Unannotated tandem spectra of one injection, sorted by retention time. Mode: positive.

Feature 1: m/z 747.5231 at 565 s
# Product m/z,INTENSITY
184.0710,0.01
312.3005,0.01
313.2716,0.02
335.2544,0.01
744.4941,0.01
745.4799,0.01
747.5223,1.00

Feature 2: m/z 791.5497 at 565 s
# Product m/z,INTENSITY
184.0731,1.00
185.0751,0.08
788.5255,0.09
789.5143,0.05
791.5499,0.60

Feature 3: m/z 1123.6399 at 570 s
# Product m/z,INTENSITY
982.6121,0.04
1123.6412,1.00

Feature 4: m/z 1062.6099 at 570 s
# Product m/z,INTENSITY
220.0370,0.10
250.0467,0.03
466.1324,0.05
597.4872,1.00
598.4915,0.41
599.4924,0.08
816.5162,0.15
817.5214,0.08
864.5377,0.04
1062.6107,0.06

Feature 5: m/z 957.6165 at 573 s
# Product m/z,INTENSITY
109.1013,0.03
123.1172,0.04
135.1174,0.05
137.1320,0.03
149.1310,0.06
163.1483,0.07
173.1324,0.04
177.1644,0.04
187.1481,0.04
233.2269,0.04
243.2098,0.24
244.2138,0.05
261.2205,1.00
262.2239,0.20
263.2330,0.03
279.2321,0.03
335.2581,0.18
353.2682,0.74
354.2722,0.17
615.4979,0.11
616.5001,0.04

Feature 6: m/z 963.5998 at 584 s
# Product m/z,INTENSITY
163.0373,0.04
177.0548,0.02
178.0566,0.01
959.5852,0.02
959.6603,0.01
960.5702,0.02
960.6346,0.01
961.5804,0.01
963.6002,1.00

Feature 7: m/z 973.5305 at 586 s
# Product m/z,INTENSITY
163.0387,1.00
164.0426,0.09
399.1085,0.07
631.4586,0.04
793.4876,0.24
794.4943,0.12

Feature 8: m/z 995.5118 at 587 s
# Product m/z,INTENSITY
163.0389,0.07
399.1046,0.04
421.0889,0.13
422.0951,0.03
597.4038,0.03
793.4881,0.02
815.4695,0.11
816.4758,0.07
993.6042,0.02
995.5114,1.00

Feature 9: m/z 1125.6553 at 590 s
# Product m/z,INTENSITY
163.0587,0.01
337.2704,0.02
338.2759,0.01
599.5021,0.01
600.5076,0.01
618.5139,0.01
845.4145,0.02
846.4230,0.01
1125.6532,1.00

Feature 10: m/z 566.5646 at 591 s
# Product m/z,INTENSITY
170.1519,0.04
184.1682,0.59
185.1726,0.07
281.2935,0.05
282.2802,0.41
283.2828,0.05
299.2959,0.07
309.3242,0.04
310.3112,0.42
311.3151,0.08
366.3810,0.07
564.5482,0.04
564.6005,0.06
566.5626,1.00

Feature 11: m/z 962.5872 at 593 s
# Product m/z,INTENSITY
339.2896,0.01
681.3453,0.05
682.3507,0.02
683.3641,0.06
684.3622,0.02
799.5441,0.01
962.5894,1.00

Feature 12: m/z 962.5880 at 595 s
# Product m/z,INTENSITY
681.3465,0.07
682.3481,0.03
683.3619,0.06
684.3666,0.02
799.5345,0.01
962.5889,1.00

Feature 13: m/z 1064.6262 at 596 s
# Product m/z,INTENSITY
220.0373,0.10
250.0474,0.03
466.1319,0.05
599.5039,1.00
600.5073,0.43
601.5098,0.10
818.5336,0.15
819.5358,0.08
1064.6276,0.06

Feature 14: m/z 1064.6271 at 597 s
# Product m/z,INTENSITY
152.0706,0.03
220.0364,0.09
263.2371,0.04
466.1327,0.05
599.5035,1.00
600.5070,0.40
601.5084,0.10
818.5320,0.12
819.5366,0.06
1064.6257,0.05

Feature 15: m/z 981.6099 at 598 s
# Product m/z,INTENSITY
699.3499,0.03
736.5342,0.02
737.5374,0.02
979.5271,0.02
981.6115,1.00

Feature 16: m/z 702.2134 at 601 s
# Product m/z,INTENSITY
149.0439,0.07
167.0576,0.06
184.0732,0.08
223.0634,0.44
224.0642,0.11
225.0434,0.24
281.0505,0.21
285.0098,0.26
286.0114,0.13
297.0807,0.07
299.0625,0.51
300.0621,0.11
301.0599,0.08
341.0129,0.12
355.0704,1.00
356.0715,0.40
357.0684,0.17
359.0293,0.46
360.0339,0.11
361.0262,0.07
365.1075,0.07
371.1026,0.24
372.1005,0.13
373.0927,0.06
429.0890,0.21
430.0917,0.08
445.1183,0.08
603.5391,0.06

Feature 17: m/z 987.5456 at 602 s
# Product m/z,INTENSITY
145.0276,0.10
163.0388,0.45
164.0413,0.05
177.0542,1.00
178.0574,0.11
413.1245,0.07
793.4852,0.12
794.4940,0.06
807.5056,0.11
808.5098,0.05

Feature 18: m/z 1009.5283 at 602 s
# Product m/z,INTENSITY
163.0401,0.03
177.0526,0.04
413.1229,0.07
435.1069,0.13
815.4726,0.04
816.4875,0.03
829.4820,0.05
830.4820,0.03
1007.5067,0.03
1009.5262,1.00

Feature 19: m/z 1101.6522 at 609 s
# Product m/z,INTENSITY
313.2754,0.02
314.2813,0.01
337.2746,0.02
338.2747,0.01
575.5006,0.01
576.5109,0.01
821.4104,0.01
845.4160,0.01
846.4147,0.01
1101.6543,1.00

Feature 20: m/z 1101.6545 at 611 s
# Product m/z,INTENSITY
145.0495,0.02
163.0589,0.03
313.2719,0.01
314.2747,0.02
337.2735,0.06
338.2790,0.01
339.2918,0.04
576.5003,0.01
601.5199,0.05
602.5347,0.02
619.5268,0.02
845.3968,0.01
937.5906,0.01
963.5995,0.02
964.6011,0.02
1101.6530,1.00

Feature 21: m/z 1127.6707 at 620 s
# Product m/z,INTENSITY
963.6017,0.03
964.6005,0.02
965.6198,0.03
1127.6700,1.00

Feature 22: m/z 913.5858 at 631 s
# Product m/z,INTENSITY
469.3654,0.31
470.3694,0.07
659.3557,0.04
913.5854,1.00

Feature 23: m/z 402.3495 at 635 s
# Product m/z,INTENSITY
108.0575,0.04
109.0642,0.03
121.0656,0.04
136.0518,0.33
137.0593,1.00
138.0665,0.40
139.0698,0.03
149.0594,0.05
149.0960,0.04
150.0672,0.15
151.0743,0.03
163.0750,0.10
177.0908,0.67
178.0946,0.08
191.1060,0.05
402.3493,0.39

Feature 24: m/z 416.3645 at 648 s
# Product m/z,INTENSITY
123.0806,0.03
150.0673,0.19
151.0754,1.00
152.0801,0.14
177.0907,0.06
191.1069,0.21
416.3650,0.22

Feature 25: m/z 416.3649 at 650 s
# Product m/z,INTENSITY
123.0806,0.03
150.0674,0.20
151.0752,1.00
152.0802,0.16
177.0907,0.05
191.1064,0.16
416.3653,0.21

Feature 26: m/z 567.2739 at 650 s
# Product m/z,INTENSITY
172.0489,0.06
281.2950,0.05
282.2784,0.33
283.2821,0.06
299.3037,0.08
309.3232,0.07
310.3091,0.21
311.3118,0.05
327.3408,0.05
438.3465,1.00
439.3500,0.33
440.3535,0.04
565.5656,0.03

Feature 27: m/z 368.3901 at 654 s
# Product m/z,INTENSITY
324.3247,0.05
368.3880,1.00

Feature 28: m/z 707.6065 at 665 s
# Product m/z,INTENSITY
429.3765,0.03
704.5463,0.03
705.5848,0.13
707.6050,1.00

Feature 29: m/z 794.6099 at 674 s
# Product m/z,INTENSITY
792.5991,0.01
794.6119,1.00

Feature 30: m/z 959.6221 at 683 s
# Product m/z,INTENSITY
283.2630,0.14
284.2668,0.05
871.5817,0.03
872.0619,0.06
872.5750,0.04
873.0684,0.03
915.6041,0.03
916.0853,0.04
959.6205,1.00

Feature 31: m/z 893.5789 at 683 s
# Product m/z,INTENSITY
283.2651,0.16
284.2677,0.03
893.5791,1.00

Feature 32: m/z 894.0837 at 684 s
# Product m/z,INTENSITY
283.2623,0.18
431.0773,0.03
838.6407,0.05
839.6494,0.03
894.0808,1.00

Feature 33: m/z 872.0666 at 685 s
# Product m/z,INTENSITY
283.2607,0.15
284.2655,0.04
575.5059,0.05
872.0672,1.00

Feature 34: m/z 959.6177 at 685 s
# Product m/z,INTENSITY
283.2616,0.15
871.5685,0.05
872.0640,0.20
872.5695,0.16
915.5968,0.05
959.6190,1.00

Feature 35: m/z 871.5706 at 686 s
# Product m/z,INTENSITY
283.2631,0.13
284.2696,0.03
867.6573,0.05
871.5656,1.00

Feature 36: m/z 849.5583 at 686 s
# Product m/z,INTENSITY
283.2646,0.13
779.5710,0.08
780.5676,0.07
794.6042,0.02
847.6080,0.03
849.5537,1.00

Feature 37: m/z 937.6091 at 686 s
# Product m/z,INTENSITY
283.2638,0.15
849.5499,0.10
850.0565,0.17
850.5535,0.14
851.0527,0.07
872.0895,0.06
894.0833,0.07
937.6038,1.00

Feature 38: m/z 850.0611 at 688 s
# Product m/z,INTENSITY
283.2603,0.13
779.5704,0.03
794.6205,0.03
795.6119,0.03
850.0536,1.00

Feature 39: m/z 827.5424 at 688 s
# Product m/z,INTENSITY
283.2641,0.21
659.5226,0.03
827.5415,1.00

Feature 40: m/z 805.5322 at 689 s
# Product m/z,INTENSITY
283.2636,0.13
639.4968,0.40
640.4978,0.14
641.5019,0.03
805.5266,1.00

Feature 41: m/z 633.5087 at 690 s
# Product m/z,INTENSITY
161.1317,0.06
263.2433,0.06
311.2964,0.06
313.2728,0.09
321.2388,0.24
339.2907,0.14
633.5081,1.00

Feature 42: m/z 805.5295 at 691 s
# Product m/z,INTENSITY
283.2632,0.10
639.4971,1.00
640.5015,0.39
641.5021,0.05
801.6259,0.04
802.6282,0.04
803.5875,0.04
805.5282,0.75

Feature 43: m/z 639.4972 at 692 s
# Product m/z,INTENSITY
149.1308,0.05
283.2619,0.11
311.2939,0.07
312.2954,0.05
619.5338,0.06
639.4953,1.00

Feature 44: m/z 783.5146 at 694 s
# Product m/z,INTENSITY
339.2927,0.11
341.3100,0.06
523.3239,0.06
606.5789,0.13
613.4918,0.06
640.5062,0.04
779.5701,0.17
780.5666,0.29
781.5685,0.14
783.5161,1.00

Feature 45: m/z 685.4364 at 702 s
# Product m/z,INTENSITY
685.4373,1.00

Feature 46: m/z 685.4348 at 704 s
# Product m/z,INTENSITY
683.5364,0.01
685.4350,1.00

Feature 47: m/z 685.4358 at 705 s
# Product m/z,INTENSITY
685.4355,1.00

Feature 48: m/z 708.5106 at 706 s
# Product m/z,INTENSITY
439.2035,0.10
440.2053,0.05
495.2677,0.63
496.2684,0.24
497.2699,0.04
551.2555,0.04
551.3304,1.00
552.3320,0.35
607.3913,0.96
608.3972,0.52
609.3959,0.06
663.4532,0.99
664.4578,0.52
665.4636,0.11
687.4733,0.06
706.5557,0.05

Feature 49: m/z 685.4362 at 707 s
# Product m/z,INTENSITY
685.4363,1.00

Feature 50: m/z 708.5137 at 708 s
# Product m/z,INTENSITY
439.2011,0.15
495.2678,0.56
496.2696,0.18
497.2736,0.03
551.3290,0.81
552.3300,0.32
553.3344,0.05
607.3917,1.00
608.3931,0.36
609.3998,0.06
663.4544,0.69
664.4594,0.34
665.4572,0.10
687.4694,0.03
688.4817,0.03

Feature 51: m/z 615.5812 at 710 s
# Product m/z,INTENSITY
613.5496,0.05
615.5789,1.00

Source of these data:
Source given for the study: food metagenome
MS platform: maXis
Study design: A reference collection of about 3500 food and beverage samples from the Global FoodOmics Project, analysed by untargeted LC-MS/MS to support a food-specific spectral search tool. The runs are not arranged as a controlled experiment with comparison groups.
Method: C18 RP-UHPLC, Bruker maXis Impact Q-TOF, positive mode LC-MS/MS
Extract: ethanol
Material: food and beverage
Dataset: Global Foodomics dataset 3500
